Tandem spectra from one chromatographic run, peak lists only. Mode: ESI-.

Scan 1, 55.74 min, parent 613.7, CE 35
Peak: 284.9 / 122
Peak: 369.3 / 173
Peak: 487.1 / 127
Peak: 509.2 / 197
Peak: 516.2 / 261
Peak: 517.1 / 126
Peak: 554.8 / 144
Peak: 556.3 / 168
Peak: 558.7 / 180
Peak: 568.9 / 511
Peak: 581.3 / 605
Peak: 584.1 / 235
Peak: 586.4 / 143
Peak: 593.2 / 140
Peak: 595.0 / 1000
Peak: 595.8 / 455
Peak: 598.8 / 424
Peak: 604.4 / 353

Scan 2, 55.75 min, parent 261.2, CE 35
Peak: 199.1 / 20
Peak: 214.9 / 40
Peak: 217.1 / 37
Peak: 243.2 / 1000
Peak: 245.1 / 26

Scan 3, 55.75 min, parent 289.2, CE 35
Peak: 227.5 / 30
Peak: 245.1 / 45
Peak: 246.3 / 25
Peak: 253.2 / 58
Peak: 271.2 / 1000
Peak: 273.3 / 32

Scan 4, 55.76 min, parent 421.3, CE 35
Peak: 187.2 / 164
Peak: 223.0 / 807
Peak: 243.3 / 411
Peak: 281.1 / 314
Peak: 317.5 / 185
Peak: 325.5 / 199
Peak: 331.9 / 278
Peak: 335.1 / 909
Peak: 357.4 / 775
Peak: 375.1 / 1000
Peak: 377.2 / 185
Peak: 385.2 / 615
Peak: 387.2 / 165
Peak: 392.9 / 481
Peak: 394.4 / 220
Peak: 403.1 / 854
Peak: 404.9 / 136
Peak: 406.3 / 320

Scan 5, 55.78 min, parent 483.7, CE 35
Peak: 263.3 / 158
Peak: 287.0 / 257
Peak: 325.2 / 182
Peak: 351.2 / 247
Peak: 387.2 / 644
Peak: 410.8 / 212
Peak: 425.3 / 306
Peak: 428.0 / 280
Peak: 431.8 / 205
Peak: 436.9 / 277
Peak: 437.6 / 364
Peak: 438.8 / 441
Peak: 444.4 / 264
Peak: 446.1 / 472
Peak: 448.1 / 905
Peak: 465.2 / 1000
Peak: 465.9 / 679
Peak: 474.2 / 136

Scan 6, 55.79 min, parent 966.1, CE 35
Peak: 591.2 / 98
Peak: 759.9 / 38
Peak: 804.5 / 102
Peak: 806.2 / 1000
Peak: 881.1 / 357
Peak: 897.3 / 61
Peak: 966.5 / 231

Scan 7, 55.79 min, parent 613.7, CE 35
Peak: 252.3 / 125
Peak: 262.1 / 136
Peak: 343.2 / 173
Peak: 375.4 / 181
Peak: 429.0 / 203
Peak: 493.0 / 170
Peak: 510.0 / 159
Peak: 517.3 / 294
Peak: 528.9 / 221
Peak: 546.1 / 259
Peak: 552.9 / 175
Peak: 567.2 / 328
Peak: 568.1 / 308
Peak: 569.8 / 286
Peak: 576.8 / 137
Peak: 581.8 / 251
Peak: 595.0 / 239
Peak: 604.2 / 1000

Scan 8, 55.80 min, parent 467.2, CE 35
Peak: 239.0 / 221
Peak: 280.8 / 175
Peak: 331.0 / 168
Peak: 349.3 / 150
Peak: 375.3 / 237
Peak: 391.0 / 692
Peak: 406.7 / 446
Peak: 408.1 / 158
Peak: 409.0 / 513
Peak: 410.4 / 297
Peak: 420.6 / 854
Peak: 421.2 / 683
Peak: 422.0 / 259
Peak: 423.2 / 590
Peak: 439.4 / 146
Peak: 449.0 / 1000
Peak: 450.0 / 911
Peak: 458.4 / 586

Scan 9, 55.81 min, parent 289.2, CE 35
Peak: 155.1 / 23
Peak: 245.1 / 44
Peak: 253.2 / 60
Peak: 271.2 / 1000
Peak: 273.3 / 21

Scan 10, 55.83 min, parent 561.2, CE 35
Peak: 299.9 / 415
Peak: 315.2 / 329
Peak: 384.7 / 317
Peak: 402.4 / 266
Peak: 405.5 / 201
Peak: 409.1 / 318
Peak: 432.7 / 267
Peak: 467.4 / 339
Peak: 472.4 / 346
Peak: 492.7 / 318
Peak: 514.6 / 824
Peak: 515.8 / 532
Peak: 517.2 / 344
Peak: 533.8 / 313
Peak: 542.8 / 604
Peak: 543.5 / 1000
Peak: 544.2 / 306
Peak: 552.1 / 389

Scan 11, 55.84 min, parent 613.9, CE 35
Peak: 404.3 / 675
Peak: 432.3 / 285
Peak: 492.2 / 265
Peak: 497.0 / 210
Peak: 549.7 / 244
Peak: 551.9 / 211
Peak: 567.4 / 1000
Peak: 568.1 / 507
Peak: 569.6 / 506
Peak: 576.8 / 205
Peak: 582.1 / 566
Peak: 591.0 / 421
Peak: 593.4 / 390
Peak: 595.4 / 407
Peak: 596.1 / 709
Peak: 596.8 / 288
Peak: 604.3 / 410
Peak: 605.8 / 950

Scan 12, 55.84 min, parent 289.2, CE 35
Peak: 227.0 / 24
Peak: 243.4 / 48
Peak: 271.2 / 1000
Peak: 271.8 / 20
Peak: 279.9 / 35

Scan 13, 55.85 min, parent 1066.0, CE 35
Peak: 469.9 / 116
Peak: 830.9 / 395
Peak: 906.2 / 1000
Peak: 943.0 / 86
Peak: 1047.9 / 348
Peak: 1048.9 / 308

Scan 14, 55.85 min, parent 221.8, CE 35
Peak: 83.1 / 23
Peak: 139.0 / 34
Peak: 141.2 / 102
Peak: 163.0 / 28
Peak: 176.7 / 22
Peak: 179.2 / 85
Peak: 203.8 / 1000
Peak: 205.2 / 70
Peak: 206.2 / 57
Peak: 221.9 / 116

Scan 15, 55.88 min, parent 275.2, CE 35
Peak: 231.0 / 22
Peak: 257.1 / 1000

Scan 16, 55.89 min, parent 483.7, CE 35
Peak: 245.1 / 215
Peak: 257.1 / 130
Peak: 259.3 / 127
Peak: 293.3 / 201
Peak: 311.3 / 168
Peak: 364.4 / 123
Peak: 388.3 / 276
Peak: 395.3 / 245
Peak: 396.9 / 134
Peak: 398.9 / 211
Peak: 420.1 / 142
Peak: 437.1 / 657
Peak: 438.0 / 234
Peak: 439.5 / 246
Peak: 447.5 / 487
Peak: 448.3 / 836
Peak: 453.9 / 286
Peak: 465.9 / 1000

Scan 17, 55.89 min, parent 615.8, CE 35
Peak: 425.4 / 239
Peak: 457.0 / 96
Peak: 474.1 / 403
Peak: 519.2 / 104
Peak: 519.8 / 370
Peak: 529.7 / 105
Peak: 541.1 / 181
Peak: 546.8 / 120
Peak: 559.1 / 124
Peak: 568.9 / 578
Peak: 569.7 / 633
Peak: 571.3 / 160
Peak: 586.2 / 419
Peak: 589.5 / 208
Peak: 597.3 / 1000
Peak: 600.7 / 291
Peak: 605.0 / 249
Peak: 606.4 / 237

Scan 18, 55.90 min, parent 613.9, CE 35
Peak: 423.1 / 421
Peak: 438.5 / 931
Peak: 489.3 / 354
Peak: 517.8 / 607
Peak: 542.0 / 368
Peak: 546.0 / 995
Peak: 549.6 / 990
Peak: 551.8 / 757
Peak: 556.9 / 401
Peak: 558.6 / 619
Peak: 569.0 / 517
Peak: 578.1 / 990
Peak: 583.1 / 416
Peak: 591.5 / 363
Peak: 594.5 / 515
Peak: 595.1 / 379
Peak: 596.2 / 1000
Peak: 597.6 / 772

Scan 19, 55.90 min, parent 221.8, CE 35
Peak: 71.0 / 23
Peak: 109.1 / 26
Peak: 118.9 / 28
Peak: 137.0 / 124
Peak: 148.9 / 70
Peak: 153.4 / 20
Peak: 163.0 / 49
Peak: 177.2 / 104
Peak: 178.0 / 126
Peak: 179.1 / 25
Peak: 180.8 / 63
Peak: 203.8 / 1000
Peak: 205.1 / 124
Peak: 206.1 / 116
Peak: 222.2 / 82

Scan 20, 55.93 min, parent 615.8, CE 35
Peak: 373.6 / 168
Peak: 482.3 / 360
Peak: 484.2 / 195
Peak: 487.2 / 242
Peak: 527.6 / 191
Peak: 538.3 / 155
Peak: 540.9 / 158
Peak: 546.8 / 297
Peak: 547.8 / 165
Peak: 569.1 / 353
Peak: 570.2 / 280
Peak: 572.0 / 152
Peak: 580.7 / 272
Peak: 583.4 / 358
Peak: 587.0 / 168
Peak: 592.5 / 308
Peak: 596.8 / 225
Peak: 597.4 / 1000

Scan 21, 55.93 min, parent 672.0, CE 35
Peak: 292.8 / 282
Peak: 407.2 / 149
Peak: 510.5 / 322
Peak: 545.2 / 275
Peak: 548.6 / 113
Peak: 575.3 / 413
Peak: 577.0 / 292
Peak: 587.1 / 624
Peak: 596.8 / 139
Peak: 600.2 / 286
Peak: 603.9 / 540
Peak: 625.5 / 183
Peak: 627.0 / 115
Peak: 628.9 / 338
Peak: 635.7 / 397
Peak: 642.4 / 103
Peak: 653.5 / 1000
Peak: 654.4 / 808

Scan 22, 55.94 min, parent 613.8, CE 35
Peak: 375.1 / 144
Peak: 483.3 / 222
Peak: 513.2 / 197
Peak: 517.8 / 305
Peak: 545.4 / 231
Peak: 546.4 / 270
Peak: 549.3 / 198
Peak: 551.4 / 276
Peak: 554.8 / 180
Peak: 566.0 / 337
Peak: 567.2 / 967
Peak: 568.0 / 426
Peak: 569.7 / 228
Peak: 572.5 / 590
Peak: 574.2 / 232
Peak: 594.5 / 198
Peak: 595.6 / 785
Peak: 605.6 / 1000

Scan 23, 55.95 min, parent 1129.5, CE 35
Peak: 1066.6 / 1000
Peak: 1083.1 / 445

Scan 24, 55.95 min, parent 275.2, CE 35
Peak: 239.0 / 20
Peak: 257.2 / 1000

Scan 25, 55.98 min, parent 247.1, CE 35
Peak: 229.1 / 1000

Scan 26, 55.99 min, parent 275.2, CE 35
Peak: 231.0 / 31
Peak: 257.2 / 1000
Peak: 259.1 / 29

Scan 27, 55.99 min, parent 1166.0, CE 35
Peak: 906.1 / 515
Peak: 1006.0 / 1000
Peak: 1083.9 / 73
Peak: 1166.2 / 51

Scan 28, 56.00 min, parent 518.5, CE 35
Peak: 229.0 / 177
Peak: 364.4 / 87
Peak: 423.4 / 206
Peak: 434.3 / 114
Peak: 446.4 / 183
Peak: 461.1 / 117
Peak: 470.8 / 108
Peak: 472.2 / 1000
Peak: 473.3 / 145
Peak: 474.4 / 202
Peak: 481.1 / 126
Peak: 481.9 / 256
Peak: 482.7 / 93
Peak: 496.2 / 369
Peak: 498.0 / 201
Peak: 500.0 / 236
Peak: 501.0 / 670
Peak: 509.1 / 268

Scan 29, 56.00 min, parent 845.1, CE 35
Peak: 250.4 / 747
Peak: 602.7 / 923
Peak: 625.5 / 365
Peak: 645.1 / 581
Peak: 785.0 / 294
Peak: 799.3 / 1000
Peak: 800.1 / 611
Peak: 800.9 / 572
Peak: 808.1 / 269
Peak: 818.6 / 396
Peak: 845.2 / 723

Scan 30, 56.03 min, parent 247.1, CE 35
Peak: 229.1 / 1000
Peak: 231.2 / 23

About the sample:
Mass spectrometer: LTQ-FT (Thermo Fisher Scientific)
Sample: a blank or control run
Study: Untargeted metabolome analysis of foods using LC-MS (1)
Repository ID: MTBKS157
